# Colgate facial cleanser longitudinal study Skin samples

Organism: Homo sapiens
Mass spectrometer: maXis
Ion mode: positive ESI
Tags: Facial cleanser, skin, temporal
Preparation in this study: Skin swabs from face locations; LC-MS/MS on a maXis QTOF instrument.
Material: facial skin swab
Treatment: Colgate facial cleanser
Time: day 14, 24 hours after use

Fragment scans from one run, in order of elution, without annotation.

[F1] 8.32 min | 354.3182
[354.317, 74] | [338.353, 9] | [337.343, 6] | [332.306, 50] | [331.301, 100] | [329.283, 11] | [328.285, 6] | [327.279, 11] | [325.198, 6] | [314.291, 9] | [313.324, 6] | [313.293, 23] | [312.297, 7] | [311.291, 16] | [297.292, 8] | [294.289, 16] | [293.280, 14] | [269.122, 14] | [267.124, 9] | [265.142, 8] | [249.263, 8] | [230.146, 8] | [217.044, 6] | [200.168, 10] | [191.181, 11] | [141.166, 12] | [123.068, 4] | [117.073, 10] | [105.034, 10] | [97.104, 13]

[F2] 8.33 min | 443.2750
[441.339, 100] | [441.229, 60] | [403.220, 29] | [399.235, 41] | [379.227, 39] | [317.092, 39] | [305.090, 34] | [259.012, 17] | [229.203, 49] | [209.142, 61] | [208.094, 58] | [203.018, 36] | [200.862, 48] | [195.102, 46] | [185.125, 49] | [176.980, 20] | [143.825, 16] | [137.130, 43] | [125.094, 35]

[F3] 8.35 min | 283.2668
[277.297, 25] | [264.852, 36] | [251.233, 100] | [243.231, 39] | [242.245, 34] | [240.939, 17] | [237.215, 72] | [220.209, 42] | [219.213, 55] | [172.140, 41] | [167.141, 43] | [161.131, 30] | [149.128, 45] | [137.129, 32] | [121.098, 26] | [109.099, 48] | [93.065, 37] | [91.058, 34] | [83.086, 37]

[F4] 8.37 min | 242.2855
[242.287, 100] | [214.905, 2] | [197.012, 6] | [184.892, 3]

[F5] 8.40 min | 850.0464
[850.059, 37] | [809.975, 3] | [809.016, 15] | [807.999, 100] | [805.615, 3] | [795.535, 3] | [754.555, 4] | [748.523, 3] | [675.992, 10] | [655.980, 8] | [577.471, 3] | [564.368, 3] | [563.971, 3] | [460.997, 2] | [451.950, 3] | [431.959, 3] | [431.199, 4] | [429.959, 3] | [411.952, 4] | [388.987, 3] | [369.200, 3] | [359.938, 4] | [359.031, 2] | [355.963, 2] | [355.082, 2] | [349.192, 2] | [327.969, 3] | [322.940, 3] | [319.950, 2] | [318.924, 4] | [309.231, 5] | [267.026, 3] | [253.007, 3] | [177.980, 4] | [164.958, 3] | [97.065, 3]

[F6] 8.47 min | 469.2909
[467.280, 48] | [467.249, 75] | [466.539, 71] | [451.370, 39] | [422.347, 45] | [413.265, 100] | [407.305, 38] | [361.197, 42] | [335.188, 48] | [309.176, 40] | [305.129, 33] | [280.120, 53] | [211.093, 34] | [185.078, 35]

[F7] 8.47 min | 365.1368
[365.134, 100] | [363.190, 7] | [347.187, 13] | [335.304, 15] | [295.285, 5] | [262.140, 9] | [251.045, 11] | [247.142, 10] | [245.158, 20] | [186.956, 4]

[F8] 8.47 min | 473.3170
[473.323, 68] | [471.362, 10] | [471.329, 17] | [471.025, 6] | [457.358, 3] | [453.292, 3] | [419.249, 6] | [418.258, 13] | [417.252, 47] | [416.773, 4] | [377.188, 2] | [362.398, 3] | [362.195, 14] | [361.192, 100] | [307.133, 3] | [306.131, 11] | [305.128, 46] | [305.097, 5] | [297.167, 5] | [250.067, 5] | [249.065, 43] | [229.150, 4] | [187.146, 5] | [182.964, 6] | [174.101, 7] | [149.060, 6] | [139.047, 6] | [119.052, 7] | [95.082, 5]

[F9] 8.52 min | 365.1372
[365.135, 100] | [363.213, 6] | [363.166, 10] | [331.250, 4] | [238.187, 10] | [236.225, 7] | [223.104, 9] | [221.116, 12] | [219.103, 9] | [193.085, 10] | [80.947, 8]

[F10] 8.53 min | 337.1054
[337.108, 100] | [335.288, 3] | [335.260, 2] | [335.227, 3] | [334.248, 4] | [321.317, 15] | [308.905, 3] | [303.304, 9] | [282.268, 3] | [279.156, 4] | [278.192, 2] | [251.122, 3] | [243.172, 1] | [227.191, 3] | [197.156, 3] | [191.179, 4] | [184.166, 3] | [163.151, 4] | [162.901, 4] | [139.146, 4] | [128.107, 3] | [109.100, 2] | [82.909, 1]

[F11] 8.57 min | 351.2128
[351.209, 100] | [349.227, 6] | [349.187, 10] | [312.336, 18] | [310.855, 20] | [294.224, 20] | [261.223, 23] | [251.126, 9] | [207.102, 14] | [191.901, 17] | [190.082, 15]

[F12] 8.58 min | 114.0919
[114.090, 100] | [97.080, 18]
